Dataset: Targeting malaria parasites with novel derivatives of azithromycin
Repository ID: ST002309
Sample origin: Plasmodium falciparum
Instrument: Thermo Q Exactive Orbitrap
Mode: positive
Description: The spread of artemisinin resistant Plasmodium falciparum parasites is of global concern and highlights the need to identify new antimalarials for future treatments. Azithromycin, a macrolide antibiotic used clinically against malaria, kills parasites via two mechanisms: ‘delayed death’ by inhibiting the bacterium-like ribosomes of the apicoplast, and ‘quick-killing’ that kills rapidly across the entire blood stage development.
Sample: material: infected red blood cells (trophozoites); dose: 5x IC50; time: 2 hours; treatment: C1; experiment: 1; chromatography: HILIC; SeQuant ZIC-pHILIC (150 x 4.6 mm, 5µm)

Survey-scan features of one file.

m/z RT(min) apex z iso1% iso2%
384.187 11.01 8.4e5 1 23 -
318.165 11.01 2.8e5 1 20 -
168.946 11.04 2.2e6 - - -
318.900 11.04 7.9e5 - - -
632.847 11.06 3.4e5 - - -
548.866 11.07 3.5e5 1 12 -
402.882 11.07 3.2e5 - - -
289.158 11.12 2.5e5 2 38 -
150.058 11.17 1.2e6 1 8 7
127.073 11.22 3.8e6 1 3 -
205.097 11.26 2.7e5 - - -
884.793 11.31 2.6e5 1 20 -
800.811 11.39 2.9e5 - - -
187.108 11.41 1.5e7 1 9 1
217.107 11.44 2.9e5 - - -
217.118 11.52 4.1e6 1 10 -
842.801 11.80 2.1e5 - - -
130.086 11.87 1.4e6 1 7 -
265.138 11.88 2.4e5 - - -
152.057 11.99 8.0e5 1 6 -
174.039 11.99 6.3e5 - - -
213.098 12.08 5.7e6 - - -
227.114 12.08 8.8e5 1 9 -
118.086 12.09 1.3e6 1 6 -
214.101 12.12 4.7e5 - - -
253.129 12.30 2.9e5 1 14 -
194.118 12.30 2.4e5 - - -
116.071 12.33 4.8e6 1 6 -
144.138 12.62 2.6e5 - - -
255.101 12.75 5.5e5 1 10 5
244.129 12.75 5.5e5 1 12 -
173.092 12.77 4.5e5 1 10 -
182.081 12.80 9.1e5 1 13 -
386.132 12.96 7.5e5 - - -
385.129 13.01 4.5e6 - - -
387.125 13.03 2.1e5 1 19 -
203.103 13.08 5.3e5 1 9 -
327.130 13.16 2.1e6 1 16 3
270.119 13.32 2.4e5 - - -
203.053 13.34 2.1e5 - - -
